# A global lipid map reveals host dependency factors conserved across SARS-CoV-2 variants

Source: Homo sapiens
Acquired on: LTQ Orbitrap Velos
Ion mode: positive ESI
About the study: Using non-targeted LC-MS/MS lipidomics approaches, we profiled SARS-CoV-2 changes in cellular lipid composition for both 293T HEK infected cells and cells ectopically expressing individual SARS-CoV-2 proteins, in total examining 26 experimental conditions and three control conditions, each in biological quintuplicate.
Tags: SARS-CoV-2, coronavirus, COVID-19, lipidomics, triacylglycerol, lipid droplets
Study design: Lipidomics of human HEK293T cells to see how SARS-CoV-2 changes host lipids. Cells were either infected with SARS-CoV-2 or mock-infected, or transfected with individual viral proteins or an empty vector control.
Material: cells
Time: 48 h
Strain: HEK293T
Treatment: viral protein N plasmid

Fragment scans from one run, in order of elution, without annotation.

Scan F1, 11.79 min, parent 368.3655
peaks <- data.frame(moz = c(225.104, 228.267, 237.231, 282.229, 283.158, 286.285, 287.087, 294.281, 308.303, 309.378, 310.165, 324.390, 327.087, 332.342, 333.708, 350.285, 351.231, 352.425),
  int = c(0.09, 0.23, 0.08, 0.09, 0.26, 0.52, 0.12, 0.19, 0.14, 1.00, 0.16, 0.42, 0.44, 0.41, 0.12, 0.64, 0.27, 0.10))

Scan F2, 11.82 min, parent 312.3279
peaks <- data.frame(moz = c(311.264, 311.316, 312.084, 312.184, 312.273, 312.327, 312.364),
  int = c(0.05, 0.36, 0.01, 0.01, 0.26, 1.00, 0.07))

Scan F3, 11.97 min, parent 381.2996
peaks <- data.frame(moz = c(380.237, 380.268, 380.291, 380.310, 380.352, 380.446, 381.186, 381.216, 381.239, 381.259, 381.302, 381.356),
  int = c(0.01, 0.01, 0.02, 0.02, 1.00, 0.01, 0.01, 0.01, 0.02, 0.02, 0.80, 0.24))

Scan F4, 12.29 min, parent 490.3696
peaks <- data.frame(moz = c(126.071, 184.104, 252.267, 296.848, 301.330, 314.895, 318.302, 320.290, 356.782, 405.230, 408.188, 409.289, 420.475, 431.217, 432.530, 472.467, 473.423, 481.664),
  int = c(0.26, 0.13, 0.12, 0.20, 0.16, 0.21, 0.48, 0.19, 0.28, 0.24, 0.20, 0.19, 0.14, 0.13, 0.28, 1.00, 0.57, 0.44))

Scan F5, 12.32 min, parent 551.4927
peaks <- data.frame(moz = c(475.456, 493.422),
  int = c(0.23, 1.00))

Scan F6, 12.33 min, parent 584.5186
peaks <- data.frame(moz = c(303.227, 320.250, 321.289, 502.453, 503.489, 567.467),
  int = c(0.18, 0.79, 0.11, 1.00, 0.19, 0.07))

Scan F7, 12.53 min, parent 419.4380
peaks <- data.frame(moz = c(419.279, 419.332, 419.369, 419.394, 419.439),
  int = c(0.14, 0.02, 0.01, 0.01, 1.00))

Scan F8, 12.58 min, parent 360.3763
peaks <- data.frame(moz = c(91.069, 100.060, 135.169, 185.190, 236.243, 275.026, 276.305, 278.267, 279.022, 287.184, 299.132, 302.328, 305.214, 312.316, 318.866, 324.006, 324.834, 340.399),
  int = c(0.69, 0.57, 0.33, 0.23, 0.46, 0.40, 0.62, 0.34, 0.21, 0.39, 0.58, 0.47, 0.26, 0.24, 0.48, 0.40, 0.55, 1.00))

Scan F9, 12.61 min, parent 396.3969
peaks <- data.frame(moz = c(92.127, 100.086, 164.996, 199.169, 356.053, 390.049),
  int = c(0.47, 0.49, 0.56, 0.59, 0.61, 1.00))

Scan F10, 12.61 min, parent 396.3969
peaks <- data.frame(moz = c(138.063, 179.163, 232.193, 265.201, 276.260, 310.997, 314.262, 321.194, 324.270, 336.323, 339.023, 350.717, 352.395, 354.380, 360.307, 378.456, 379.329, 380.003),
  int = c(0.13, 0.09, 0.15, 0.08, 0.11, 0.16, 0.18, 0.11, 0.11, 1.00, 0.08, 0.14, 0.16, 0.11, 0.10, 0.56, 0.56, 0.12))

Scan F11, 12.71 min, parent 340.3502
peaks <- data.frame(moz = c(158.135, 256.296, 257.296, 258.293),
  int = c(0.04, 0.34, 1.00, 0.23))

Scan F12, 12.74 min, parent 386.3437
peaks <- data.frame(moz = c(385.390, 386.251, 386.294, 386.344, 386.400),
  int = c(0.14, 0.01, 0.05, 1.00, 0.11))

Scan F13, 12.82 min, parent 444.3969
peaks <- data.frame(moz = c(270.157, 300.135, 337.213, 340.408, 356.424, 357.432, 359.255, 360.997, 362.105, 362.862, 384.441, 385.364, 386.273, 386.937, 401.422, 426.498, 427.504, 429.215),
  int = c(0.13, 0.12, 0.11, 0.45, 0.20, 0.18, 0.17, 0.12, 0.57, 0.12, 0.17, 0.39, 0.38, 0.12, 0.15, 1.00, 0.76, 0.20))

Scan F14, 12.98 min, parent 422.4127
peaks <- data.frame(moz = c(155.079, 159.207, 171.173, 228.210, 251.257, 278.978, 306.835, 310.379, 312.277, 336.958, 348.364, 359.368, 362.424, 364.396, 365.148, 367.239, 387.313, 406.286),
  int = c(0.51, 0.22, 0.37, 0.50, 0.37, 0.14, 0.21, 0.42, 0.21, 0.23, 0.25, 0.35, 0.26, 1.00, 0.27, 0.15, 0.23, 0.30))

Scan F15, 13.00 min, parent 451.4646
peaks <- data.frame(moz = c(223.236, 229.231, 237.112, 268.309, 279.189, 330.406, 346.306, 364.335, 367.208, 368.255, 369.070, 383.173, 391.087, 393.154, 410.317, 419.771, 433.442, 434.507),
  int = c(0.19, 0.14, 0.12, 0.15, 0.26, 0.21, 0.20, 0.13, 0.15, 0.12, 0.17, 0.35, 0.28, 0.25, 0.27, 0.20, 1.00, 0.37))

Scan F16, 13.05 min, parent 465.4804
peaks <- data.frame(moz = c(124.961, 171.188, 217.207, 279.184, 295.238, 323.197, 335.378, 381.000, 383.272, 393.457, 402.097, 405.433, 407.165, 410.308, 446.796, 447.495, 448.282, 448.926),
  int = c(0.12, 0.10, 0.10, 0.18, 0.18, 0.12, 0.11, 0.20, 0.30, 0.21, 0.18, 0.20, 0.67, 0.17, 0.28, 1.00, 0.74, 0.13))

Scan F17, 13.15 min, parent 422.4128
peaks <- data.frame(moz = c(88.118, 128.097, 142.165, 155.062, 159.123, 204.239, 218.124, 227.150, 230.182, 250.173, 323.344, 360.095, 364.330, 379.254, 381.471, 386.204, 405.421, 407.843),
  int = c(0.15, 0.14, 0.17, 0.47, 0.14, 0.25, 0.16, 0.17, 0.16, 0.18, 0.21, 0.29, 1.00, 0.22, 0.20, 0.18, 0.38, 0.14))

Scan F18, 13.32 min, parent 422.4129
peaks <- data.frame(moz = c(184.149, 212.118, 249.309, 250.263, 256.203, 264.245, 295.295, 305.048, 310.282, 326.352, 336.940, 339.241, 362.382, 364.407, 376.293, 379.321, 395.348, 405.373),
  int = c(0.24, 0.43, 0.22, 0.21, 0.26, 0.47, 0.32, 0.27, 0.34, 0.45, 0.36, 0.57, 0.92, 1.00, 0.21, 0.37, 0.67, 0.73))

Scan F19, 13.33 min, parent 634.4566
peaks <- data.frame(moz = c(121.065, 133.087, 147.081, 149.096, 165.092, 166.834, 177.113, 184.074, 188.179, 247.207, 273.223, 285.932, 291.234, 312.366, 363.088, 413.690, 429.419, 470.054),
  int = c(0.19, 1.00, 0.12, 0.09, 0.29, 0.06, 0.24, 0.46, 0.06, 0.50, 0.11, 0.07, 0.81, 0.06, 0.07, 0.06, 0.06, 0.06))

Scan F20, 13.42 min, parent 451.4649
peaks <- data.frame(moz = c(240.133, 251.187, 265.251, 279.260, 309.101, 349.258, 351.249, 367.106, 369.028, 383.230, 385.175, 391.197, 392.326, 393.259, 410.206, 433.303, 434.286, 442.831),
  int = c(0.11, 0.12, 0.16, 0.16, 0.19, 0.13, 0.12, 0.13, 0.53, 0.50, 0.11, 0.52, 0.23, 0.28, 0.15, 1.00, 0.28, 0.44))

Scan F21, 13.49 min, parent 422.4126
peaks <- data.frame(moz = c(110.908, 121.064, 122.910, 179.163, 219.242, 222.182, 226.230, 237.182, 255.302, 267.216, 279.164, 292.223, 304.930, 336.905, 345.083, 366.296, 386.298, 405.451),
  int = c(0.24, 0.40, 0.27, 0.36, 0.24, 0.22, 0.22, 0.20, 0.52, 0.40, 0.67, 0.29, 0.24, 0.20, 0.56, 0.23, 0.38, 1.00))

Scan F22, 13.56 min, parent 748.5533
peaks <- data.frame(moz = c(184.013, 476.322, 494.332, 504.382, 522.346, 607.529, 730.689),
  int = c(0.97, 0.47, 1.00, 0.50, 0.82, 0.03, 0.07))

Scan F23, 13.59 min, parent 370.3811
peaks <- data.frame(moz = c(136.996, 151.178, 185.182, 227.126, 234.277, 267.333, 282.131, 295.075, 299.299, 301.212, 313.024, 314.304, 328.284, 338.367, 342.276, 353.372, 362.290),
  int = c(0.05, 0.04, 0.05, 1.00, 0.04, 0.05, 0.03, 0.05, 0.05, 0.03, 0.12, 0.06, 0.04, 0.07, 0.04, 0.67, 0.04))

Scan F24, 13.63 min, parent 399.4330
peaks <- data.frame(moz = c(118.026, 124.057, 164.836, 199.074, 204.758, 216.886, 249.764, 288.119, 338.346, 339.346, 346.207, 369.018),
  int = c(0.16, 0.17, 0.18, 0.35, 0.15, 0.16, 0.19, 0.17, 0.34, 1.00, 0.17, 0.15))

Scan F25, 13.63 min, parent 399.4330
peaks <- data.frame(moz = c(129.017, 199.127, 224.924, 255.172, 273.228, 293.345, 299.120, 300.107, 311.127, 313.253, 316.779, 338.397, 341.340, 381.276, 382.382),
  int = c(0.09, 0.18, 0.03, 0.25, 0.09, 0.05, 1.00, 0.04, 0.03, 0.13, 0.05, 0.14, 0.07, 0.26, 0.14))

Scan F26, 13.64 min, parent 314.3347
peaks <- data.frame(moz = c(71.002, 109.026, 110.060, 114.117, 123.111, 123.976, 151.191, 178.215, 182.077, 214.185, 220.159, 240.286, 258.203, 269.268, 286.358, 296.295, 297.359, 298.078),
  int = c(0.09, 0.21, 0.17, 0.21, 0.11, 0.08, 0.09, 0.12, 0.12, 0.16, 0.10, 0.65, 0.54, 0.90, 0.29, 1.00, 0.18, 0.13))

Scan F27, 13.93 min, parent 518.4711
peaks <- data.frame(moz = c(126.038, 128.134, 264.217, 373.332, 407.387, 500.515, 501.393),
  int = c(1.00, 0.06, 0.22, 0.86, 0.49, 0.10, 0.04))

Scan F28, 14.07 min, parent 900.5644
peaks <- data.frame(moz = c(286.856, 401.205, 500.225, 616.290, 617.349, 629.331, 662.166, 709.268, 763.497, 810.328, 813.562, 814.867, 815.558, 840.462, 841.150, 842.492, 881.905, 883.591),
  int = c(0.18, 0.46, 0.35, 0.21, 0.23, 0.20, 0.24, 0.19, 0.22, 0.19, 0.46, 0.29, 0.18, 0.72, 0.33, 1.00, 0.23, 0.36))

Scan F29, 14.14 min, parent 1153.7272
peaks <- data.frame(moz = c(495.333, 515.376, 791.506, 804.482, 916.952, 1001.946, 1071.418, 1072.639, 1077.319, 1091.396, 1093.029, 1094.415, 1095.477, 1098.879, 1117.628, 1119.168, 1136.121, 1144.399),
  int = c(0.38, 0.56, 0.72, 0.50, 0.46, 0.79, 0.45, 0.36, 0.40, 0.35, 1.00, 0.50, 0.40, 0.73, 0.49, 0.74, 0.52, 0.34))

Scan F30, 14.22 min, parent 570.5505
peaks <- data.frame(moz = c(121.129, 123.126, 125.036, 135.146, 137.152, 149.127, 158.041, 163.146, 207.196, 225.243, 272.314, 341.393, 371.204, 514.713, 552.370, 553.433),
  int = c(0.06, 0.05, 0.04, 0.10, 0.05, 0.08, 0.06, 0.03, 0.04, 0.38, 1.00, 0.04, 0.05, 0.04, 0.07, 0.23))

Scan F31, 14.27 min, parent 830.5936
peaks <- data.frame(moz = c(184.058, 208.064, 459.375, 523.854, 570.513, 571.639, 623.635, 645.592, 646.604, 673.325, 715.382, 742.909, 743.613, 744.482, 771.452, 795.394, 811.644, 813.682),
  int = c(0.29, 0.47, 0.23, 0.24, 0.94, 0.91, 0.25, 1.00, 0.45, 0.24, 0.17, 0.19, 0.25, 0.18, 0.64, 0.18, 0.27, 0.31))

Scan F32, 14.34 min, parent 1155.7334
peaks <- data.frame(moz = c(542.148, 577.536, 749.518, 791.879, 872.556, 917.371, 995.672, 1063.533, 1070.690, 1073.178, 1074.590, 1094.638, 1095.745, 1112.774, 1114.136, 1123.662, 1125.903, 1146.341),
  int = c(0.88, 0.66, 0.33, 0.32, 0.45, 0.48, 0.63, 0.35, 0.56, 0.46, 0.49, 0.56, 0.67, 1.00, 0.50, 0.43, 0.67, 0.82))

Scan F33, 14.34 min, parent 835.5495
peaks <- data.frame(moz = c(120.967, 168.028, 266.006, 570.551, 592.534),
  int = c(0.08, 0.21, 1.00, 0.29, 0.06))

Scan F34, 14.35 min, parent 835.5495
peaks <- data.frame(moz = c(265.921, 570.489, 592.477, 690.515, 737.576),
  int = c(1.00, 0.56, 0.07, 0.22, 0.10))

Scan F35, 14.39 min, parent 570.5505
peaks <- data.frame(moz = c(121.044, 123.104, 135.071, 149.175, 153.152, 163.202, 207.132, 225.174, 254.235, 272.307, 371.295, 496.497, 514.659, 552.436, 553.430),
  int = c(0.05, 0.06, 0.10, 0.05, 0.06, 0.04, 0.07, 0.50, 0.18, 1.00, 0.07, 0.10, 0.04, 0.04, 0.10))

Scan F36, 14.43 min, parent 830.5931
peaks <- data.frame(moz = c(504.313, 570.613, 571.679, 576.437, 645.799, 670.289, 715.433, 741.700, 748.804, 762.523, 769.656, 770.550, 771.574, 772.616, 773.474, 808.117, 812.677, 813.674),
  int = c(0.17, 1.00, 0.83, 0.21, 0.53, 0.15, 0.16, 0.14, 0.32, 0.30, 0.20, 0.40, 0.28, 0.78, 0.16, 0.18, 0.23, 0.37))

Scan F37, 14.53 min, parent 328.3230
peaks <- data.frame(moz = c(95.039, 104.993, 117.074, 240.084, 286.222, 286.312, 310.314),
  int = c(0.17, 0.22, 1.00, 0.19, 0.37, 0.38, 0.40))

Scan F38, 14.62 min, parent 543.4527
peaks <- data.frame(moz = c(176.993, 237.116, 316.236, 317.239, 337.367, 339.337, 344.354, 345.274, 403.450, 411.240, 461.310, 466.978, 483.090, 485.405, 501.256, 507.817, 525.554, 526.426),
  int = c(0.06, 0.04, 0.72, 0.15, 0.06, 0.05, 1.00, 0.10, 0.06, 0.07, 0.09, 0.06, 0.08, 0.06, 0.06, 0.06, 0.28, 0.10))

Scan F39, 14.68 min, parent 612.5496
peaks <- data.frame(moz = c(303.311, 320.299, 321.341, 331.305, 348.306, 349.415, 530.517, 531.510, 595.608),
  int = c(0.07, 0.38, 0.04, 0.08, 0.50, 0.09, 1.00, 0.28, 0.03))

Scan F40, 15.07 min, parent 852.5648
peaks <- data.frame(moz = c(184.074, 261.026, 286.992, 305.003, 321.772, 331.349, 382.792, 428.274, 467.387, 509.204, 520.475, 592.243, 596.425, 641.590, 652.422, 682.973, 765.440, 843.964),
  int = c(0.62, 0.05, 1.00, 0.05, 0.05, 0.05, 0.05, 0.05, 0.05, 0.07, 0.05, 0.05, 0.06, 0.05, 0.05, 0.05, 0.21, 0.05))

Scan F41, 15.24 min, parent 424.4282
peaks <- data.frame(moz = c(105.073, 130.988, 138.125, 147.167, 215.195, 225.185, 250.200, 252.263, 299.229, 301.172, 329.179, 365.006, 365.795, 382.453, 389.213, 407.164, 407.788, 415.461),
  int = c(0.06, 0.10, 0.09, 0.06, 0.06, 0.26, 0.09, 0.07, 0.07, 1.00, 0.08, 0.12, 0.16, 0.13, 0.08, 0.87, 0.08, 0.22))

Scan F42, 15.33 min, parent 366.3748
peaks <- data.frame(moz = c(284.297, 366.375),
  int = c(0.24, 1.00))

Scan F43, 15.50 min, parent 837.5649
peaks <- data.frame(moz = c(227.154, 287.203, 467.296, 481.236, 581.371, 594.638, 638.665, 651.508, 652.479, 698.131, 747.814, 752.885, 761.696, 763.365, 777.572, 778.589, 818.840, 837.573),
  int = c(0.06, 0.04, 0.04, 0.06, 0.05, 0.04, 0.04, 0.14, 1.00, 0.06, 0.07, 0.06, 0.06, 0.04, 0.14, 0.10, 0.06, 0.48))

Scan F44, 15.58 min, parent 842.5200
peaks <- data.frame(moz = c(266.000, 577.556, 599.624, 697.465, 744.550),
  int = c(1.00, 0.53, 0.06, 0.23, 0.14))

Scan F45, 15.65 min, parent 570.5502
peaks <- data.frame(moz = c(121.005, 123.077, 135.122, 137.101, 149.122, 151.094, 153.142, 158.201, 225.144, 254.245, 271.301, 272.241, 496.581, 514.597, 553.465, 570.545),
  int = c(0.05, 0.06, 0.09, 0.04, 0.08, 0.04, 0.04, 0.04, 0.51, 0.20, 0.04, 1.00, 0.10, 0.03, 0.04, 0.05))

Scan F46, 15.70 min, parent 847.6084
peaks <- data.frame(moz = c(282.983, 459.252, 488.241, 507.338, 509.249, 517.215, 548.747, 564.315, 565.446, 604.733, 649.561, 662.682, 735.638, 746.695, 789.655, 810.554, 813.651, 829.891),
  int = c(0.25, 0.36, 0.20, 0.23, 1.00, 0.24, 0.14, 0.20, 0.23, 0.18, 0.23, 0.37, 0.20, 0.22, 0.69, 0.15, 0.19, 0.27))

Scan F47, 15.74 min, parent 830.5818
peaks <- data.frame(moz = c(184.061, 255.183, 265.956, 475.271, 570.674, 571.513, 575.840, 645.633, 743.575, 744.482, 745.601, 749.663, 770.543, 771.587, 787.526, 812.002, 812.718, 813.619),
  int = c(0.04, 0.04, 0.04, 0.07, 0.13, 0.12, 0.06, 0.23, 1.00, 0.12, 0.08, 0.06, 0.04, 0.10, 0.04, 0.06, 0.11, 0.05))

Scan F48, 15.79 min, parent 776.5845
peaks <- data.frame(moz = c(183.981, 504.335, 522.326, 593.491, 717.578, 758.548),
  int = c(0.34, 0.43, 1.00, 0.03, 0.11, 0.07))

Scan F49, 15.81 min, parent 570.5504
peaks <- data.frame(moz = c(121.047, 123.066, 135.117, 137.129, 149.162, 151.108, 158.113, 163.189, 207.180, 225.179, 254.257, 271.294, 272.320, 328.317, 496.501),
  int = c(0.04, 0.04, 0.11, 0.03, 0.05, 0.03, 0.05, 0.04, 0.03, 0.47, 0.17, 0.05, 1.00, 0.11, 0.10))

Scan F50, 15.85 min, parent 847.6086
peaks <- data.frame(moz = c(222.015, 283.032, 506.229, 507.295, 509.380, 564.434, 575.518, 587.643, 626.365, 648.640, 745.719, 746.618, 771.621, 788.627, 789.572, 791.573, 829.631, 830.445),
  int = c(0.40, 0.22, 0.11, 0.11, 0.20, 0.10, 0.11, 0.12, 0.10, 0.20, 0.08, 0.13, 0.08, 0.44, 1.00, 0.07, 0.22, 0.08))

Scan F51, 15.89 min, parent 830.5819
peaks <- data.frame(moz = c(184.048, 265.981, 433.315, 523.571, 540.667, 570.572, 571.642, 588.347, 645.545, 685.485, 743.576, 744.503, 745.478, 770.256, 771.437, 772.600, 811.814, 812.681),
  int = c(0.09, 0.15, 0.06, 0.07, 0.07, 0.35, 0.22, 0.06, 0.28, 0.07, 1.00, 0.28, 0.06, 0.09, 0.21, 0.27, 0.07, 0.17))

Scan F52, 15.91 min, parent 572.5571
peaks <- data.frame(moz = c(121.093, 135.111, 136.173, 149.175, 150.130, 172.217, 225.163, 226.187, 227.227, 254.302, 255.273, 256.285, 272.293, 273.291, 274.291, 328.406, 329.301, 498.527),
  int = c(0.09, 0.11, 0.10, 0.09, 0.11, 0.09, 0.57, 0.49, 0.15, 0.16, 0.27, 0.11, 0.76, 1.00, 0.54, 0.12, 0.22, 0.15))

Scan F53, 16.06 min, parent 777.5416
peaks <- data.frame(moz = c(110.022, 120.967, 184.075, 207.999, 570.551, 592.533),
  int = c(0.04, 0.13, 0.06, 1.00, 0.29, 0.09))

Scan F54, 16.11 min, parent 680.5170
peaks <- data.frame(moz = c(184.075, 185.078, 186.079),
  int = c(1.00, 0.26, 0.13))

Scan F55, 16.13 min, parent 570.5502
peaks <- data.frame(moz = c(121.132, 123.044, 137.095, 149.133, 151.200, 163.141, 207.233, 225.203, 254.236, 272.323, 328.333, 496.565),
  int = c(0.05, 0.06, 0.06, 0.05, 0.03, 0.05, 0.04, 0.43, 0.22, 1.00, 0.14, 0.08))

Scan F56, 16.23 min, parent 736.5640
peaks <- data.frame(moz = c(184.019, 339.970, 341.096, 506.199, 551.445, 581.575, 595.477, 677.844, 678.514, 718.511, 719.553),
  int = c(0.34, 0.04, 0.04, 0.04, 0.04, 0.07, 0.32, 0.04, 0.43, 1.00, 0.15))

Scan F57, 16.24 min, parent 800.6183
peaks <- data.frame(moz = c(230.971, 459.387, 460.245, 461.208, 570.629, 617.418, 712.526, 713.481, 741.349, 781.469),
  int = c(0.05, 0.05, 0.10, 0.10, 0.05, 0.13, 0.23, 0.20, 1.00, 0.04))

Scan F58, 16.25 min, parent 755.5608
peaks <- data.frame(moz = c(184.075, 185.078, 225.223, 272.298, 570.551, 638.452, 755.571),
  int = c(1.00, 0.15, 0.04, 0.04, 0.51, 0.03, 0.07))

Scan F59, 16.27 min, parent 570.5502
peaks <- data.frame(moz = c(121.023, 123.068, 135.110, 137.157, 149.100, 207.183, 225.218, 254.316, 272.313, 328.351, 496.535),
  int = c(0.04, 0.05, 0.11, 0.03, 0.07, 0.03, 0.44, 0.19, 1.00, 0.12, 0.13))

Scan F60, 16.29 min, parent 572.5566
peaks <- data.frame(moz = c(123.106, 135.124, 136.060, 137.064, 149.179, 225.168, 226.179, 227.215, 255.228, 272.258, 273.255, 274.282, 328.308, 329.400, 330.308, 497.593, 498.594, 572.551),
  int = c(0.07, 0.09, 0.07, 0.07, 0.10, 0.41, 0.43, 0.06, 0.24, 0.75, 1.00, 0.24, 0.09, 0.13, 0.06, 0.10, 0.10, 0.18))

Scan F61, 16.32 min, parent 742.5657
peaks <- data.frame(moz = c(184.094, 207.993, 351.300, 432.319, 535.540, 570.650, 601.606, 618.530, 619.559, 637.583, 655.474, 656.558, 682.399, 683.475, 698.029, 699.649, 724.584, 725.480),
  int = c(1.00, 0.05, 0.04, 0.05, 0.27, 0.07, 0.07, 0.20, 0.04, 0.04, 0.10, 0.04, 0.05, 0.97, 0.07, 0.04, 0.13, 0.05))

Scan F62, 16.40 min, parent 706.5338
peaks <- data.frame(moz = c(184.074, 185.078, 186.079),
  int = c(1.00, 0.27, 0.12))

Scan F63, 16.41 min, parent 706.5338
peaks <- data.frame(moz = c(184.001, 185.013, 186.024),
  int = c(1.00, 0.31, 0.13))

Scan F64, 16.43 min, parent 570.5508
peaks <- data.frame(moz = c(121.061, 123.035, 135.115, 137.148, 149.032, 151.125, 153.136, 158.178, 172.189, 207.193, 225.106, 254.277, 271.275, 272.259, 328.320, 496.574, 553.530),
  int = c(0.06, 0.06, 0.10, 0.03, 0.04, 0.04, 0.04, 0.04, 0.04, 0.07, 0.47, 0.26, 0.05, 1.00, 0.13, 0.11, 0.06))

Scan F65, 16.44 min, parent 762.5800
peaks <- data.frame(moz = c(184.142, 450.529, 476.298, 522.379, 550.449, 563.509, 575.561, 576.618, 577.534, 603.651, 621.627, 670.546, 702.591, 703.618, 704.585, 719.498, 744.610, 745.687),
  int = c(0.65, 0.07, 0.10, 0.24, 0.05, 0.30, 0.14, 0.14, 0.52, 0.13, 0.93, 0.07, 0.05, 0.08, 1.00, 0.14, 0.19, 0.05))

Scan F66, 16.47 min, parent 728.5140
peaks <- data.frame(moz = c(146.983, 147.986, 148.987, 184.074, 521.459, 522.463, 523.466, 543.440, 544.445, 545.448, 668.439, 669.442, 728.513),
  int = c(1.00, 0.11, 0.10, 0.65, 0.06, 0.12, 0.38, 0.07, 0.16, 0.53, 0.05, 0.26, 0.18))

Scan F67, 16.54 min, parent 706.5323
peaks <- data.frame(moz = c(184.074, 185.078, 186.079),
  int = c(1.00, 0.27, 0.12))

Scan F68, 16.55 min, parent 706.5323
peaks <- data.frame(moz = c(184.009, 185.002, 186.011),
  int = c(1.00, 0.32, 0.14))

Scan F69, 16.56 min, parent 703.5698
peaks <- data.frame(moz = c(184.093, 185.136, 186.148, 685.621),
  int = c(1.00, 0.28, 0.10, 0.15))

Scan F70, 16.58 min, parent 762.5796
peaks <- data.frame(moz = c(118.863, 184.075, 329.040, 333.705, 337.276, 381.888, 401.249, 411.380, 411.844, 418.199, 466.935, 466.997, 579.493, 621.493, 673.326),
  int = c(0.03, 1.00, 0.03, 0.03, 0.07, 0.04, 0.03, 0.03, 0.03, 0.03, 0.03, 0.03, 0.09, 0.10, 0.04))

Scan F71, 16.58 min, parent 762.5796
peaks <- data.frame(moz = c(183.977, 577.641, 621.511, 701.936, 703.620, 704.618, 732.195, 744.739),
  int = c(0.11, 0.12, 1.00, 0.04, 0.14, 0.09, 0.05, 0.03))

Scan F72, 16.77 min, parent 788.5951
peaks <- data.frame(moz = c(184.115, 577.654, 589.617, 601.608, 602.714, 603.610, 647.777, 665.880, 728.804, 729.730, 730.581, 770.611),
  int = c(0.16, 0.12, 0.10, 0.07, 0.04, 0.29, 0.21, 0.03, 0.11, 0.18, 1.00, 0.07))

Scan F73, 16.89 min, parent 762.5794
peaks <- data.frame(moz = c(184.074, 621.490),
  int = c(1.00, 0.22))

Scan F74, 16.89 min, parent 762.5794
peaks <- data.frame(moz = c(184.044, 577.543, 621.525, 704.550, 744.641),
  int = c(0.13, 0.12, 1.00, 0.08, 0.04))
